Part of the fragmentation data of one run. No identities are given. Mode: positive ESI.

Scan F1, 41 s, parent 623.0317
m/e	Height
623.032	1.000
540.004	0.747
148.089	0.461
477.985	0.285
558.015	0.238
475.991	0.164
393.964	0.154
361.240	0.148
455.983	0.128
389.237	0.127
413.971	0.104
541.007	0.092
415.967	0.087
331.945	0.073
238.128	0.069
351.951	0.056
196.079	0.052
289.932	0.047
194.099	0.045
457.978	0.038
353.946	0.034

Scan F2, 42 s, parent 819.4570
m/e	Height
178.103	1.000
501.256	0.334
819.456	0.126
179.106	0.122
502.260	0.096
326.129	0.058
319.192	0.053
390.232	0.043
291.195	0.034
483.245	0.034
386.188	0.034

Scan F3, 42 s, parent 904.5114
m/e	Height
649.360	1.000
178.103	0.677
377.237	0.595
650.363	0.403
405.233	0.237
904.511	0.234
623.344	0.219
378.238	0.161
886.500	0.159
552.306	0.149
353.199	0.145
426.234	0.134
624.348	0.107
667.370	0.094
238.129	0.090
651.365	0.088
887.507	0.086
179.107	0.083
306.160	0.079
553.309	0.061
224.111	0.058
524.309	0.054
406.237	0.054
327.162	0.049
605.371	0.046
668.373	0.043
335.187	0.043
391.255	0.037

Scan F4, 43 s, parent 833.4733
m/e	Height
419.248	1.000
373.205	0.880
596.333	0.614
178.103	0.567
391.253	0.535
420.252	0.248
597.336	0.243
374.208	0.219
415.216	0.213
150.068	0.207
238.129	0.195
392.256	0.134
320.176	0.096
179.105	0.066
416.221	0.060
833.474	0.054
598.337	0.050
224.112	0.040
421.255	0.039
239.131	0.032
196.078	0.030

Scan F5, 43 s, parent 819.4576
m/e	Height
178.103	1.000
501.256	0.329
179.106	0.126
819.457	0.126
502.260	0.103
326.128	0.057
319.192	0.046
291.195	0.038
390.231	0.036
386.189	0.033
483.245	0.033

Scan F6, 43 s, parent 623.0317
m/e	Height
623.032	1.000
540.004	0.824
477.985	0.302
558.015	0.263
475.990	0.177
393.964	0.168
455.983	0.160
148.089	0.131
413.971	0.108
415.967	0.103
541.007	0.098
331.944	0.086
351.952	0.058
457.979	0.052
289.932	0.052
361.240	0.039

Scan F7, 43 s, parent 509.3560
m/e	Height
509.355	1.000
382.252	0.350
144.078	0.170
113.032	0.141
100.083	0.082
383.255	0.081
146.094	0.075
477.329	0.062
126.065	0.045
379.288	0.037
459.319	0.024
252.182	0.021
366.258	0.020
478.330	0.018
397.299	0.016
384.258	0.014
221.136	0.012
147.095	0.012
145.082	0.012
380.292	0.011
119.058	0.011
175.128	0.011
203.124	0.011
185.114	0.011

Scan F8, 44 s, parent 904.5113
m/e	Height
649.360	1.000
178.103	0.601
377.236	0.557
650.363	0.421
623.344	0.237
904.511	0.229
405.233	0.224
552.305	0.179
886.502	0.176
353.198	0.150
378.239	0.133
426.233	0.123
887.507	0.113
624.346	0.102
238.129	0.102
651.367	0.100
306.159	0.092
502.288	0.092
667.369	0.087
179.105	0.077
553.306	0.059
327.161	0.056
335.187	0.054
224.111	0.050
524.310	0.046
605.369	0.046
474.293	0.045
668.378	0.040

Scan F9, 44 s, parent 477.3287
m/e	Height
168.081	1.000
185.109	0.625
136.051	0.532
321.207	0.404
323.222	0.198
153.080	0.137
169.084	0.100
322.211	0.087
341.234	0.071
186.113	0.070
100.083	0.048
137.056	0.046
324.226	0.039

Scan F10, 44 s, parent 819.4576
m/e	Height
178.103	1.000
501.256	0.305
179.106	0.134
819.458	0.108
502.260	0.093
326.129	0.053
319.191	0.037
390.231	0.037
483.245	0.036
291.195	0.034
386.190	0.034

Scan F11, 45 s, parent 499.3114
m/e	Height
499.311	1.000
343.191	0.112
363.217	0.095
497.295	0.092
344.194	0.025
364.220	0.021
361.202	0.014

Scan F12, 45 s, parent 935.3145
m/e	Height
100.083	1.000
935.314	0.481
899.338	0.390
900.339	0.200
901.336	0.197
902.337	0.079
101.087	0.058

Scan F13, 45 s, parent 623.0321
m/e	Height
623.031	1.000
540.004	0.813
477.985	0.293
558.015	0.260
393.964	0.187
475.990	0.180
455.983	0.163
413.971	0.111
415.966	0.101
331.945	0.094
541.006	0.093
351.951	0.068
289.931	0.052
457.978	0.048
559.019	0.036
269.924	0.035

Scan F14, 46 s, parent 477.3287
m/e	Height
168.081	1.000
185.109	0.608
136.051	0.501
321.207	0.413
323.223	0.199
153.080	0.127
322.211	0.092
169.084	0.091
341.234	0.080
186.113	0.068
137.055	0.046
324.227	0.042
100.083	0.042

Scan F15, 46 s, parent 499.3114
m/e	Height
499.311	1.000
343.190	0.132
363.217	0.101
497.295	0.095
344.194	0.028
364.222	0.023
361.202	0.012
341.176	0.005

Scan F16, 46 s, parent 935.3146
m/e	Height
100.083	1.000
935.314	0.430
899.336	0.368
901.335	0.191
900.339	0.171
902.336	0.067
101.087	0.063

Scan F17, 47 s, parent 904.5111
m/e	Height
649.361	1.000
502.288	0.650
650.363	0.442
474.293	0.402
886.499	0.325
353.199	0.303
377.237	0.278
904.509	0.257
405.232	0.250
164.086	0.240
503.291	0.223
289.143	0.204
887.506	0.194
623.346	0.186
307.156	0.178
458.259	0.159
621.365	0.151
238.129	0.141
552.306	0.130
306.160	0.120
475.296	0.113
651.367	0.107
263.125	0.096
245.113	0.088
622.369	0.086
624.349	0.084
667.369	0.077
178.103	0.075

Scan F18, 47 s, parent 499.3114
m/e	Height
499.311	1.000
343.190	0.132
363.218	0.100
497.296	0.098
344.194	0.028
364.222	0.027
361.201	0.019
345.197	0.006

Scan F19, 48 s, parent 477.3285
m/e	Height
168.081	1.000
185.109	0.671
136.051	0.496
321.207	0.453
323.222	0.205
153.080	0.123
341.235	0.119
322.211	0.111
169.084	0.095
186.112	0.065
137.055	0.049
324.227	0.046
289.180	0.033

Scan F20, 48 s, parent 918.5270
m/e	Height
663.376	1.000
178.103	0.597
391.253	0.563
664.379	0.426
918.527	0.238
637.360	0.214
419.249	0.208
566.322	0.185
900.517	0.159
353.199	0.154
440.249	0.138
392.256	0.120
665.382	0.107
901.521	0.097
238.129	0.094
638.363	0.091
320.176	0.082
681.385	0.072
179.106	0.066
420.252	0.060
567.325	0.056
327.161	0.051
224.111	0.043
335.187	0.041
538.326	0.040
619.385	0.037
441.254	0.036
682.389	0.035

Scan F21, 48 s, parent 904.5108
m/e	Height
649.361	1.000
502.289	0.722
474.292	0.401
650.366	0.391
886.501	0.318
353.199	0.305
289.144	0.282
405.232	0.273
377.235	0.268
164.085	0.246
904.513	0.235
503.292	0.227
887.501	0.221
458.260	0.201
623.344	0.201
307.155	0.197
238.128	0.193
621.366	0.155
245.114	0.150
306.160	0.148
552.305	0.137
475.298	0.121
624.347	0.100
261.148	0.087
651.365	0.087
263.124	0.085
354.203	0.082
178.102	0.079

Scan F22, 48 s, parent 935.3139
m/e	Height
100.083	1.000
935.314	0.433
899.337	0.396
901.340	0.195
900.339	0.179
179.050	0.083
178.103	0.070
902.340	0.067
101.086	0.061
735.394	0.051
435.247	0.050
391.254	0.048
827.280	0.046
196.025	0.046
238.129	0.043
419.249	0.042
240.108	0.042
591.077	0.039
855.465	0.039
353.199	0.038
555.097	0.038
214.038	0.037
592.299	0.036
932.544	0.033
327.217	0.032
873.468	0.030

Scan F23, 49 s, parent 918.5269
m/e	Height
663.376	1.000
178.103	0.691
391.252	0.629
664.379	0.428
918.526	0.241
419.249	0.229
637.360	0.227
566.322	0.182
900.516	0.162
392.256	0.157
353.199	0.153
440.250	0.129
238.129	0.102
320.176	0.100
901.519	0.100
665.382	0.099
638.364	0.097
179.106	0.085
681.386	0.074
567.325	0.068
327.162	0.064
420.252	0.058
224.112	0.054
538.325	0.044
441.253	0.043
335.188	0.041
619.384	0.040
354.202	0.037

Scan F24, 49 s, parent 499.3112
m/e	Height
499.311	1.000
497.296	0.139
343.190	0.106
363.218	0.096
364.221	0.025
344.195	0.024
361.200	0.024
362.203	0.008
150.068	0.007
178.102	0.006
347.187	0.005
365.221	0.005
345.200	0.005

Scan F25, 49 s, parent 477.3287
m/e	Height
168.081	1.000
185.109	0.669
136.051	0.482
321.207	0.348
323.223	0.217
120.054	0.173
341.235	0.156
186.129	0.147
153.080	0.139
322.211	0.109
169.085	0.103
329.174	0.083
178.103	0.073
214.125	0.067
109.073	0.055
342.239	0.045
137.053	0.040
95.055	0.037
100.083	0.034
324.224	0.030

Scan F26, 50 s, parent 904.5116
m/e	Height
649.358	1.000
502.290	0.578
650.366	0.352
353.198	0.314
474.295	0.312
904.512	0.288
164.085	0.275
886.500	0.244
405.232	0.215
458.259	0.210
377.238	0.200
307.154	0.183
623.343	0.173
238.128	0.170
887.502	0.162
503.292	0.160
263.126	0.132
289.145	0.131
621.365	0.123
475.299	0.120
245.114	0.112
667.372	0.107
624.345	0.096
651.371	0.090
406.236	0.085
552.302	0.084
306.159	0.082
126.030	0.075

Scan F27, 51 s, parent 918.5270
m/e	Height
663.376	1.000
178.103	0.742
391.253	0.682
664.379	0.434
419.249	0.249
918.527	0.228
637.360	0.222
566.321	0.184
392.256	0.174
900.516	0.160
353.199	0.153
440.250	0.134
238.129	0.108
320.176	0.107
665.381	0.100
901.520	0.100
179.106	0.092
638.363	0.087
681.388	0.072
567.326	0.069
327.161	0.067
420.252	0.064
224.112	0.059
335.187	0.051
538.327	0.044
619.384	0.041
441.254	0.036
263.125	0.033

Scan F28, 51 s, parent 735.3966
m/e	Height
735.395	1.000
401.198	0.162
516.267	0.136
472.236	0.050
693.350	0.047
691.370	0.039
517.272	0.036
498.255	0.031
402.201	0.031
694.354	0.016
499.257	0.016
692.370	0.016
473.239	0.015
355.190	0.014
454.262	0.012
480.244	0.011
454.228	0.010
649.317	0.007
383.182	0.007
120.054	0.007
695.408	0.006
328.143	0.006
403.198	0.006
518.273	0.005
384.183	0.005
621.320	0.005

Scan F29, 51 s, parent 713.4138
m/e	Height
432.244	1.000
120.054	0.963
695.402	0.788
214.127	0.454
476.272	0.380
361.203	0.318
696.405	0.315
186.130	0.287
433.247	0.281
653.355	0.151
477.275	0.112
335.187	0.111
238.129	0.106
362.208	0.105
121.058	0.105
458.260	0.099
293.138	0.087
697.408	0.085
353.198	0.081
713.413	0.080
448.276	0.079
217.116	0.059
654.355	0.058
363.183	0.057
196.079	0.055
98.030	0.054
215.130	0.040
263.125	0.039

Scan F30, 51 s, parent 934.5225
m/e	Height
934.522	1.000
179.050	0.537
178.102	0.507
435.245	0.495
419.248	0.290
855.456	0.276
353.198	0.269
592.302	0.264
391.253	0.261
407.249	0.251
240.108	0.246
873.467	0.245
100.083	0.204
566.320	0.193
636.330	0.186
874.468	0.179
335.190	0.177
244.107	0.156
161.038	0.149
238.128	0.145
376.206	0.140
856.458	0.138
637.334	0.135
693.389	0.135
374.190	0.130
346.194	0.129
277.130	0.123
474.257	0.121

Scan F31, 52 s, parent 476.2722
m/e	Height
168.081	1.000
185.109	0.656
321.207	0.648
136.051	0.501
339.219	0.142
322.210	0.133
153.079	0.133
169.085	0.104
109.073	0.062
186.113	0.060
120.054	0.052
137.055	0.045
114.100	0.040

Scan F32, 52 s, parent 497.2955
m/e	Height
497.295	1.000
343.190	0.200
361.202	0.100
495.280	0.051
344.193	0.040
362.205	0.023
341.175	0.013

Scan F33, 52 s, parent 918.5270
m/e	Height
663.376	1.000
178.103	0.683
391.253	0.668
664.379	0.425
419.248	0.243
637.360	0.236
918.527	0.234
566.322	0.186
353.199	0.180
900.517	0.167
392.256	0.165
440.249	0.151
901.521	0.108
238.129	0.107
665.384	0.095
638.363	0.093
320.176	0.087
681.386	0.074
179.106	0.072
567.324	0.063
327.161	0.061
420.251	0.055
224.111	0.053
538.325	0.052
335.187	0.046
619.384	0.044
441.252	0.044
414.234	0.038

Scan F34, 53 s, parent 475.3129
m/e	Height
168.081	1.000
185.109	0.641
136.051	0.498
321.207	0.490
339.219	0.303
153.080	0.131
322.211	0.121
169.084	0.104
109.073	0.086
186.112	0.072
340.222	0.063
127.086	0.046
137.055	0.046

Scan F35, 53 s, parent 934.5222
m/e	Height
934.522	1.000
178.103	0.633
179.050	0.483
435.244	0.368
240.107	0.284
419.250	0.257
873.470	0.246
407.250	0.245
592.298	0.243
856.460	0.242
497.294	0.226
855.460	0.219
391.255	0.213
335.189	0.190
637.336	0.187
374.190	0.182
566.323	0.169
353.197	0.167
346.193	0.153
636.330	0.146
693.390	0.142
161.038	0.139
100.083	0.138
238.128	0.138
458.262	0.120
376.203	0.119
436.249	0.118
874.469	0.106

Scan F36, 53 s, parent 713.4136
m/e	Height
432.244	1.000
120.054	0.798
695.404	0.750
214.127	0.343
361.205	0.296
186.129	0.287
696.405	0.285
433.249	0.252
476.272	0.234
477.270	0.119
238.128	0.114
335.189	0.106
697.408	0.095
653.355	0.095
164.086	0.088
293.140	0.076
362.208	0.075
98.029	0.069
448.275	0.069
363.191	0.066
434.255	0.063
654.361	0.062
353.196	0.062
290.126	0.062
713.406	0.059
215.131	0.056
121.056	0.051
404.248	0.045

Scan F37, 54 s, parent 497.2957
m/e	Height
497.295	1.000
343.191	0.164
361.202	0.148
495.279	0.042
344.193	0.033
362.205	0.031
341.174	0.009
359.185	0.006

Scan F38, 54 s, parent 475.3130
m/e	Height
168.081	1.000
185.109	0.630
136.051	0.517
321.207	0.502
339.219	0.319
153.080	0.134
322.211	0.116
169.084	0.107
109.073	0.080
340.222	0.071
186.112	0.064
137.055	0.058
127.086	0.048

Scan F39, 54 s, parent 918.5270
m/e	Height
663.376	1.000
178.103	0.742
391.252	0.688
664.379	0.479
419.249	0.261
637.360	0.257
566.320	0.235
918.528	0.229
353.199	0.220
392.255	0.175
900.516	0.174
440.248	0.145
238.129	0.119
665.383	0.116
638.362	0.108
320.177	0.105
901.520	0.096
681.388	0.088
179.106	0.077
224.112	0.076
567.325	0.059
327.163	0.059
420.254	0.058
441.252	0.056
538.327	0.041
902.524	0.041
200.089	0.040
414.231	0.039

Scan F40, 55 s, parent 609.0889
m/e	Height
214.036	1.000
385.045	0.437
367.034	0.407
171.985	0.377
196.024	0.315
238.039	0.144
215.039	0.114
386.048	0.088
189.997	0.084
368.038	0.082
312.984	0.076
153.973	0.065
216.033	0.063
609.087	0.055
107.056	0.053
197.026	0.053
555.103	0.051
143.039	0.043
591.071	0.041
207.015	0.035
369.030	0.034
172.989	0.033
593.074	0.030

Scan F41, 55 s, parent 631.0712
m/e	Height
595.093	1.000
597.092	0.424
596.096	0.323
466.103	0.254
598.094	0.114
467.105	0.077
631.075	0.068
468.100	0.067
599.092	0.042
278.032	0.034

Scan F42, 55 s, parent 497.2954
m/e	Height
497.295	1.000
361.202	0.185
343.190	0.164
495.279	0.050
362.205	0.042
344.194	0.035
341.174	0.010
359.186	0.007

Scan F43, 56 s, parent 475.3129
m/e	Height
168.081	1.000
185.109	0.646
136.051	0.526
339.219	0.407
321.207	0.390
153.080	0.134
169.085	0.099
109.073	0.094
322.211	0.087
340.222	0.087
186.113	0.072
127.086	0.068
137.055	0.052

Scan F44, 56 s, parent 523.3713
m/e	Height
523.372	1.000
396.268	0.292
397.272	0.108
113.032	0.080
491.344	0.079
459.314	0.062
364.240	0.029
492.343	0.021
409.300	0.021
252.179	0.018
460.317	0.018
332.207	0.017
491.253	0.016
398.266	0.014
284.206	0.014
343.191	0.012
168.081	0.011
201.035	0.011
379.289	0.011
146.093	0.011
253.182	0.010
415.327	0.010
147.095	0.009

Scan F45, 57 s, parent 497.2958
m/e	Height
497.295	1.000
361.202	0.222
343.190	0.124
495.279	0.060
362.204	0.043
344.193	0.032
359.186	0.013

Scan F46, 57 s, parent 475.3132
m/e	Height
168.081	1.000
185.109	0.636
136.051	0.504
339.219	0.471
321.207	0.252
153.080	0.120
340.222	0.120
169.083	0.105
109.073	0.095
127.086	0.079
322.211	0.070
186.113	0.069
137.055	0.047
125.070	0.042

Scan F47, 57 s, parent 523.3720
m/e	Height
523.372	1.000
396.269	0.323
491.345	0.116
397.271	0.110
113.032	0.104
459.321	0.063
491.248	0.045
343.189	0.033
492.346	0.028
252.182	0.026
460.320	0.023
409.297	0.021
105.042	0.016
126.066	0.016
146.093	0.014
364.241	0.013
398.274	0.013
253.189	0.012
332.211	0.012
168.078	0.012
410.302	0.012
185.111	0.011

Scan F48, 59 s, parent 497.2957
m/e	Height
497.296	1.000
361.202	0.271
343.190	0.089
495.278	0.086
344.194	0.069
362.204	0.054
359.186	0.030
345.196	0.019

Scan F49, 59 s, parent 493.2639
m/e	Height
343.190	1.000
344.194	0.224
361.201	0.145
341.174	0.144
493.263	0.100
345.197	0.032

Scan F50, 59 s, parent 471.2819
m/e	Height
168.081	1.000
185.109	0.606
136.051	0.489
321.207	0.438
339.218	0.143
151.052	0.114
169.084	0.108
153.080	0.095
322.210	0.093
186.113	0.054
109.073	0.052
337.202	0.042
137.055	0.042
319.191	0.041
214.036	0.036
135.056	0.030

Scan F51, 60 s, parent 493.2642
m/e	Height
343.190	1.000
344.194	0.187
493.265	0.080
341.174	0.071
361.202	0.053

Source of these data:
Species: Moorena bouillonii
MS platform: impact HD
Study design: Crude extracts of field-collected -cultured Moorena bouillonii and related Lyngbya cyanobacteria from many tropical sites were profiled by LC-MS/MS for molecular networking. Samples include QC and analysis blanks; sites include shrimp-associated and non-associated collections.
This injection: shrimp association: shrimp; setting: Saipan; material: cyanobacterial biomass; latitude and longitude as deposited: 15.16 N, 145.76 E; extract: dichloromethane-methanol (2:1)
Project: Moorena bouillonii extracts
Keywords: Cyanobacterium, Moorena bouillonii
